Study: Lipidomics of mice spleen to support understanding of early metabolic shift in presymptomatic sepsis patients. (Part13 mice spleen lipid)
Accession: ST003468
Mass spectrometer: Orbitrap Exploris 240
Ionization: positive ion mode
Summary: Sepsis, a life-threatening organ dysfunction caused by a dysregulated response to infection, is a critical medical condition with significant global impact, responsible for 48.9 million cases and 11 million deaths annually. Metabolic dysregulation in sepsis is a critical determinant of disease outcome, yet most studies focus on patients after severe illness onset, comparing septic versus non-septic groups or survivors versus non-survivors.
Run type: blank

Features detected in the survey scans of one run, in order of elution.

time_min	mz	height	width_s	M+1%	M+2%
20.63	983.715	5.6e4	27	-	-
20.63	549.918	5.6e4	5	-	-
20.63	878.645	5.1e4	3	-	-
20.64	801.586	6.1e4	11	-	-
20.64	579.362	5.1e4	5	-	-
20.64	953.375	4.8e4	13	-	-
20.65	856.637	7.7e4	28	-	-
20.65	875.318	5.8e4	9	-	-
20.65	408.919	5.7e4	13	-	-
20.65	1048.802	5.1e4	17	-	-
20.65	206.894	4.8e4	8	-	-
20.66	758.056	7.1e4	17	-	-
20.66	699.516	6.2e4	7	-	-
20.66	624.847	5.8e4	11	-	-
20.67	500.379	5.7e4	32	-	-
20.68	856.971	5.4e4	7	-	-
20.68	529.414	5.3e4	6	-	-
20.69	840.625	9.2e4	48	-	-
20.69	823.602	8.8e4	7	-	-
20.69	607.960	7.1e4	21	-	-
20.69	769.898	7.0e4	11	-	-
20.69	787.077	6.8e4	3	-	-
20.69	780.571	6.4e4	16	-	-
20.69	953.581	6.1e4	23	-	-
20.69	259.915	5.8e4	6	-	-
20.69	786.701	5.6e4	8	-	-
20.69	529.332	5.5e4	5	-	-
20.69	855.969	5.3e4	3	-	-
20.69	229.180	5.1e4	9	-	-
20.70	894.663	8.3e4	30	-	-
20.70	674.504	6.1e4	19	-	-
20.70	972.389	6.0e4	20	-	-
20.70	1041.634	6.0e4	41	-	-
20.70	477.302	5.6e4	7	-	-
20.70	755.553	5.6e4	12	-	-
20.71	799.588	6.4e4	9	-	-
20.71	445.346	5.3e4	20	-	-
20.71	573.441	4.9e4	20	-	-
20.71	659.514	4.8e4	39	-	-
20.71	789.482	4.6e4	6	-	-
20.73	726.532	8.3e4	7	-	-
20.73	788.577	7.1e4	18	-	-
20.73	991.735	6.1e4	8	-	-
20.73	568.348	6.1e4	15	-	-
20.73	759.674	6.1e4	9	-	-
20.73	798.929	5.3e4	5	-	-
20.73	584.358	5.0e4	22	-	-
20.73	1101.813	4.7e4	13	-	-
20.74	760.549	7.2e4	13	-	-
20.75	800.588	8.1e4	9	-	-
20.75	769.563	8.0e4	7	-	-
20.75	439.382	7.2e4	102	-	-
20.75	796.583	6.6e4	17	-	-
20.75	760.057	6.2e4	8	-	-
20.75	792.576	6.1e4	3	-	-
20.75	535.335	6.0e4	4	-	-
20.75	673.494	5.8e4	32	-	-
20.75	414.868	5.4e4	12	-	-
20.75	521.830	5.4e4	35	-	-
20.75	706.523	5.2e4	7	-	-
20.75	1080.791	5.0e4	7	-	-
20.76	985.730	9.7e4	74	-	-
20.76	623.804	8.2e4	58	-	-
20.76	1043.773	7.0e4	19	-	-
20.76	515.891	6.3e4	53	-	-
20.76	321.264	5.5e4	46	-	-
20.77	694.522	1.4e5	19	-	-
20.77	980.595	1.1e5	157	-	-
20.77	779.579	8.9e4	11	-	-
20.77	818.098	7.4e4	7	-	-
20.77	934.028	6.2e4	18	-	-
20.77	833.606	6.2e4	6	-	-
20.77	656.494	5.0e4	13	-	-
20.78	888.649	7.5e4	14	-	-
20.78	795.584	7.0e4	5	-	-
20.78	406.389	5.6e4	13	-	-
20.78	820.602	5.3e4	4	-	-
20.79	687.508	1.0e5	14	-	-
20.79	753.561	8.4e4	18	-	-
20.79	956.709	8.1e4	22	-	-
20.79	436.400	7.7e4	246	-	-
20.79	869.647	7.5e4	21	-	-
20.79	784.575	6.4e4	5	-	-
20.79	491.309	6.1e4	28	-	-
20.79	529.414	5.0e4	12	-	-
20.80	301.141	1.1e5	74	-	-
20.80	875.986	7.3e4	56	-	-
20.80	891.649	6.8e4	6	-	-
20.80	789.079	5.9e4	5	-	-
20.80	794.582	5.0e4	5	-	-
20.80	442.337	4.8e4	12	-	-
20.81	521.328	1.1e5	239	-	-
20.81	675.508	6.9e4	12	-	-
20.81	585.443	6.7e4	30	-	-
20.81	759.674	6.0e4	6	-	-
20.81	1217.400	5.5e4	3	-	-
20.81	342.191	5.5e4	20	-	-
20.81	553.407	5.4e4	16	-	-
20.81	748.215	4.6e4	6	-	-
20.82	895.000	8.6e4	98	-	-
20.82	615.454	6.2e4	49	-	-
20.82	603.453	5.7e4	10	-	-
20.82	728.537	5.3e4	6	-	-
20.82	636.981	5.2e4	11	-	-
20.82	1080.790	4.8e4	12	-	-
20.82	505.863	4.8e4	20	-	-
20.83	294.939	1.5e5	103	-	-
20.83	749.548	1.1e5	8	-	-
20.83	818.591	8.0e4	12	-	-
20.83	760.227	7.0e4	7	-	-
20.83	993.742	5.7e4	21	-	-
20.83	1011.083	5.7e4	9	-	-
20.83	497.424	5.5e4	55	-	-
20.83	682.513	5.0e4	7	-	-
20.83	741.546	5.0e4	5	-	-
20.85	604.456	5.9e4	8	-	-
20.85	259.916	4.9e4	14	-	-
20.86	757.557	8.1e4	9	-	-
20.86	573.359	5.0e4	18	-	-
20.86	551.345	4.8e4	10	-	-
20.87	1043.272	9.1e4	32	-	-
20.87	762.561	8.9e4	7	-	-
20.87	672.491	7.2e4	62	-	-
20.87	1071.793	7.0e4	12	-	-
20.87	691.506	6.6e4	8	-	-
20.87	972.723	5.8e4	5	-	-
20.87	714.529	5.7e4	4	-	-
20.87	865.528	5.6e4	57	-	-
20.87	731.036	5.4e4	4	-	-
20.87	488.301	5.3e4	45	-	-
20.87	1130.335	4.7e4	9	-	-
20.88	636.479	1.1e5	38	-	-
20.88	820.602	8.8e4	4	-	-
20.88	767.562	7.8e4	23	-	-
20.88	735.539	7.8e4	17	-	-
20.88	775.565	6.5e4	12	-	-
20.88	436.261	6.0e4	109	-	-
20.89	835.618	9.3e4	12	-	-
20.89	734.527	4.9e4	10	-	-
20.90	624.138	8.5e4	58	-	-
20.90	895.334	6.6e4	9	-	-
20.90	719.537	5.6e4	6	-	-
20.91	540.411	8.0e4	261	-	-
20.91	1024.620	7.8e4	166	-	-
20.91	793.578	5.8e4	7	-	-
20.91	537.535	5.6e4	34	-	-
20.91	848.629	5.6e4	20	-	-
20.91	732.446	5.2e4	12	-	-
20.91	909.555	5.0e4	13	-	-
20.91	821.604	4.9e4	5	-	-
20.91	237.083	4.9e4	9	-	-
20.92	277.910	1.2e5	166	-	-
20.92	298.347	6.7e4	8	-	-
20.92	477.303	6.4e4	14	-	-
20.92	402.358	6.0e4	24	-	-
20.92	251.000	5.3e4	10	-	-
20.92	836.620	5.2e4	5	-	-
20.92	445.346	5.0e4	3	-	-
20.92	402.270	4.8e4	9	-	-
20.92	615.455	4.8e4	5	-	-
20.92	595.372	4.7e4	7	-	-
20.93	565.855	7.3e4	40	-	-
20.93	920.558	5.8e4	40	-	-
20.93	623.803	4.8e4	3	-	-
20.94	345.898	1.3e5	116	-	-
20.94	410.856	6.5e4	91	-	-
20.94	220.039	6.2e4	53	-	-
20.94	573.854	5.1e4	8	-	-
20.94	691.506	4.8e4	4	-	-
20.96	513.322	6.0e4	32	-	-
20.96	549.918	5.5e4	16	-	-
20.96	1048.805	5.1e4	5	-	-
20.97	218.920	1.2e5	94	-	-
20.97	805.493	9.6e4	278	-	-
20.97	631.393	8.2e4	23	57	-
20.97	379.917	5.7e4	19	-	-
20.97	430.389	5.2e4	10	-	-
20.97	389.973	5.0e4	9	-	-
20.97	579.362	4.9e4	11	86	-
20.98	352.898	1.1e5	78	-	-
20.98	469.296	6.3e4	28	-	-
20.98	535.335	5.8e4	9	-	-
20.98	481.873	5.0e4	14	-	-
20.98	441.298	4.8e4	3	-	-
20.98	546.831	4.7e4	5	-	-
20.99	420.885	1.9e5	8	-	-
20.99	332.331	1.8e5	9	20	-
20.99	534.865	6.2e4	5	-	-
20.99	398.891	5.7e4	5	-	-
20.99	653.408	5.6e4	7	-	-
20.99	651.866	5.2e4	7	-	-
20.99	228.269	4.9e4	7	-	-
20.99	953.582	4.9e4	7	-	-
20.99	490.870	4.8e4	8	-	-
21.00	284.331	1.5e5	6	-	-
21.00	261.131	1.5e5	14	-	-
21.00	624.848	1.2e5	7	-	-
21.00	556.860	1.2e5	7	-	-
21.00	273.167	1.2e5	18	-	-
21.00	312.362	1.1e5	11	-	-
21.00	488.873	1.1e5	40	-	-
21.00	310.009	1.1e5	62	-	-
21.00	369.429	1.0e5	7	-	-
21.00	692.835	9.6e4	7	-	-
21.00	608.386	9.5e4	12	-	-
21.00	447.904	8.9e4	66	-	-
21.00	204.957	8.3e4	9	-	-
21.00	876.531	7.5e4	108	-	-
21.00	256.300	7.4e4	6	-	-
21.00	583.879	7.3e4	14	-	-
21.00	553.854	7.2e4	6	-	-
21.00	558.857	5.9e4	4	-	-
21.00	587.868	5.8e4	18	-	-
21.00	363.944	5.5e4	7	-	-
21.00	422.882	5.4e4	24	-	-
21.00	738.827	5.1e4	5	-	-
21.00	626.845	4.9e4	5	-	-
21.00	262.916	4.9e4	9	-	-
21.00	896.797	4.9e4	4	-	-
21.00	413.885	4.9e4	9	-	-
21.01	340.932	1.4e5	8	-	-
21.01	281.904	1.1e5	4	-	-
21.01	305.157	7.8e4	16	-	-
21.01	340.394	6.4e4	8	-	-
21.01	762.820	6.2e4	5	-	-
21.01	621.842	5.8e4	5	-	-
21.01	602.853	5.2e4	4	-	-
21.01	431.932	5.2e4	5	-	-
21.01	964.783	5.0e4	6	-	-
21.01	417.879	4.8e4	5	-	-
21.02	279.179	2.2e5	5	-	-
21.02	446.888	2.0e5	5	-	-
21.02	476.907	1.9e5	7	-	-
21.02	612.882	1.8e5	5	21	-
21.02	544.894	1.7e5	7	-	-
21.02	257.197	1.6e5	8	-	-
21.02	838.839	1.5e5	5	-	-
21.02	680.869	1.4e5	5	-	-
21.02	378.900	1.4e5	5	-	-
21.02	582.863	1.2e5	6	-	-
21.02	650.850	1.2e5	5	-	-
21.02	816.844	8.9e4	6	-	-
21.02	508.858	8.4e4	8	-	-
21.02	786.825	6.6e4	7	-	-
21.02	884.832	6.6e4	5	-	-
21.02	295.153	6.4e4	3	-	-
21.02	1036.781	6.3e4	3	-	-
21.02	331.209	6.2e4	12	-	-
21.02	974.814	6.1e4	5	-	-
21.02	550.846	5.2e4	8	-	-
21.03	304.895	1.8e5	11	-	-
21.03	770.851	1.6e5	5	-	-
21.03	356.909	1.5e5	9	-	-
21.03	701.409	1.3e5	16	-	-
21.03	748.856	1.2e5	5	-	-
21.03	514.875	1.1e5	7	-	-
21.03	576.845	9.8e4	7	-	-
21.03	900.809	9.5e4	5	-	-
21.03	906.826	9.0e4	5	-	-
21.03	718.838	8.7e4	5	-	-
21.03	349.018	7.6e4	5	-	-
21.03	644.832	7.5e4	7	-	-
21.03	848.796	6.7e4	5	-	-
21.03	760.823	6.5e4	7	-	-
21.03	742.839	6.4e4	5	-	-
21.03	712.820	6.0e4	6	-	-
21.03	618.832	5.5e4	9	-	-
21.03	757.815	5.4e4	5	-	-
21.03	708.814	5.3e4	7	-	-
21.03	828.808	4.9e4	7	-	-
21.03	1026.754	4.7e4	5	-	-
21.04	628.858	2.0e5	6	-	-
21.04	560.871	1.8e5	7	-	-
21.04	220.935	1.8e5	17	-	-
21.04	696.846	1.7e5	5	-	-
21.04	764.833	1.5e5	5	-	-
21.04	346.009	1.4e5	10	-	-
21.04	300.895	1.1e5	7	-	-
21.04	832.820	1.1e5	5	-	-
21.04	215.125	7.5e4	11	-	-
21.04	572.846	7.2e4	4	-	-
21.04	810.827	6.5e4	5	-	-
21.04	686.819	6.2e4	5	-	-
21.04	758.816	6.2e4	6	-	-
21.04	780.808	5.8e4	5	-	-
21.04	822.793	5.3e4	7	-	-
21.04	776.803	4.8e4	4	-	-
21.05	440.870	1.1e5	7	-	-
21.05	470.890	8.7e4	9	-	-
21.05	368.883	7.4e4	6	-	-
21.05	826.804	6.9e4	5	-	-
21.05	674.852	6.8e4	5	-	-
21.05	504.859	6.6e4	5	-	-
21.05	894.792	5.5e4	5	-	-
21.05	640.832	4.8e4	3	-	-
21.05	233.078	4.7e4	7	-	-
21.06	436.872	8.1e4	6	-	-
21.06	538.877	6.9e4	9	-	-
21.08	402.902	9.0e4	16	-	-
21.08	554.854	6.7e4	12	-	-
21.08	606.865	6.6e4	9	-	-
21.08	690.829	6.4e4	7	-	-
21.08	622.842	5.7e4	9	-	-
21.08	634.817	4.8e4	5	-	-
21.09	232.908	7.4e4	7	-	-
21.09	498.841	4.8e4	7	-	-
21.10	430.854	6.8e4	7	-	-
21.11	362.866	9.5e4	12	-	-
21.13	294.878	8.7e4	17	-	-
21.14	486.867	8.3e4	19	-	-
21.17	379.014	1.8e5	3	-	-
21.23	418.880	1.1e5	28	-	-
21.23	464.873	6.5e4	20	-	-
21.24	379.014	2.2e5	5	-	-
21.24	488.301	2.0e5	3	-	-
21.24	415.212	1.5e5	3	-	-
21.24	334.915	1.0e5	24	-	-
21.24	531.853	8.3e4	6	-	-
21.24	548.837	6.2e4	21	-	-
21.44	488.301	4.8e4	4	-	-
